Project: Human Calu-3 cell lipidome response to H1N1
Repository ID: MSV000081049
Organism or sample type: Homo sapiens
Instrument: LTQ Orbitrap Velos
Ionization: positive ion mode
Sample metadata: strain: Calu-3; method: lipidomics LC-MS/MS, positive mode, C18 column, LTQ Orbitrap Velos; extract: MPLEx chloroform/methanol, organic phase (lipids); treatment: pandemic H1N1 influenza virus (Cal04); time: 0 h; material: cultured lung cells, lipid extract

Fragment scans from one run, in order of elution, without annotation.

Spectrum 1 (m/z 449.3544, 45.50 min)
M/Z:
149.023 150.026 151.028 109.101 378.897 342.408 150.140 441.016 157.184 235.151 207.809 407.421
Relative intensity:
100 78 26 4 4 4 4 4 4 4 3 3

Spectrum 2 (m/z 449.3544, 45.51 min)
M/Z:
291.228 290.277 431.412 440.069 393.180 377.348 289.241 265.291 142.183 150.141 364.893 432.200 141.123 307.137 408.800 389.231 179.080 413.708 309.307 442.452 341.081
Relative intensity:
100 70 64 59 59 38 30 30 29 29 20 20 16 14 10 9 7 7 6 6 5

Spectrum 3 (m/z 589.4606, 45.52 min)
M/Z:
313.312 571.596 265.258 570.880 327.281 251.271 531.487 558.047 566.956 434.182 449.046 561.397 527.296 532.702 548.520 461.487 407.328 554.027 505.189 516.700 545.709 299.271 513.392 474.134 339.401 153.085 572.552 279.343 253.266 384.945 515.431 546.384 328.376 578.069 544.656 233.240
Relative intensity:
100 70 66 57 49 45 33 33 28 25 21 17 16 15 14 14 13 13 12 12 12 12 11 11 11 11 10 10 10 10 10 10 10 9 9 9

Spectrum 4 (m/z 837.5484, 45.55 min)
M/Z:
819.650 778.409 652.648 184.055 476.456 752.636 709.902 665.170 715.693 323.255 501.438 401.104 755.616 696.939 817.661 739.615 776.648 533.401 699.323 503.277 477.510 581.487 421.332 345.247 504.427 348.153 402.952 719.624 390.239 733.640 311.166 779.861 711.230 801.458 454.411 275.114
Relative intensity:
100 98 78 59 50 45 34 28 28 27 27 25 24 22 21 18 18 17 16 15 14 13 13 13 12 12 11 11 11 11 10 10 10 10 9 9

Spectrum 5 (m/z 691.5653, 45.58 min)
M/Z:
184.073 185.077 186.077 125.000
Relative intensity:
100 27 11 5

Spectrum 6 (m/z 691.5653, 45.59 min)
M/Z:
184.055 691.572 675.630 674.657 186.042 673.602 185.058 632.793 563.556 552.288 523.555 464.937 333.302 390.278 603.479 371.201 580.457 374.278 506.286 587.875 612.687 598.408 519.448 559.458 351.281 545.670 633.705 678.296
Relative intensity:
100 86 23 16 16 16 11 7 6 6 6 6 4 4 4 4 4 4 3 3 3 3 3 3 3 2 2 2

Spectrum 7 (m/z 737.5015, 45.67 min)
M/Z:
183.966 639.559 679.575 640.553 409.397 591.627 719.678 709.715 477.429 721.387 553.452 512.539 551.154 680.972 549.660 579.831 320.330 369.238 578.375 375.425 720.632 481.302 575.837 501.192 696.989 622.709 419.284 327.145 555.206 325.196 457.226 613.809 405.952 668.504 454.225 500.287
Relative intensity:
100 88 81 60 58 51 49 37 36 35 33 33 30 28 28 28 27 27 26 25 25 23 23 21 20 18 17 17 17 16 16 15 15 14 14 14

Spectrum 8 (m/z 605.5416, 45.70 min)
M/Z:
265.243 323.306 267.238 549.303 322.321 321.294 531.499 530.630 248.240 247.186 249.204 587.550 149.181 550.333 135.164 569.581 493.291 223.221 560.652 570.701 555.632 164.026 340.277 180.092 545.633 580.279 303.292 588.535 187.142 163.080 283.314 341.362 363.444 355.353
Relative intensity:
100 86 57 50 45 38 33 21 20 19 16 13 12 11 11 11 10 8 8 8 7 6 6 6 6 6 6 6 6 5 5 5 5 4

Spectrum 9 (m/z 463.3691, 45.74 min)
M/Z:
290.170 291.152 305.129 304.201 351.252 141.117 289.181 155.099 156.159 295.185 309.230 99.122 303.241 333.070 323.208 322.204 308.260 143.172 277.150 150.000 445.491 182.985 446.215 151.082 113.064 434.095 136.904 87.124 407.333 321.396 168.075 428.142 149.078 164.933 249.128
Relative intensity:
100 92 88 86 64 57 50 48 42 40 28 24 22 22 18 16 15 13 9 8 8 7 6 5 4 3 3 3 3 3 2 2 2 2 2

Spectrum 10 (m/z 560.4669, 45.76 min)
M/Z:
542.514 543.412 359.089 420.385 285.335 406.379 376.211 411.985 527.195 502.280 462.412 437.446 304.089 511.447 322.203 503.893 360.322 526.215 346.206 541.283 278.096 432.462 500.652 514.454 447.364 460.291 173.093 403.280 444.519 532.655 469.225 419.220 306.136 276.067 499.419 133.113
Relative intensity:
100 87 49 44 28 23 23 22 22 20 19 19 18 17 17 17 16 15 12 12 12 12 11 11 11 11 10 9 9 9 9 9 8 8 8 8

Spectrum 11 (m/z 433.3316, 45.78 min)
M/Z:
98.984 210.950 208.953 320.919 149.023 322.916 212.947
Relative intensity:
100 30 23 6 6 5 3

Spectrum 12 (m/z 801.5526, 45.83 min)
M/Z:
792.047 783.545 766.643 728.498 541.777 754.487 489.383 393.415 414.197 770.746 721.596 758.414 591.128 514.953
Relative intensity:
100 95 87 71 64 38 36 33 32 31 18 15 9 8
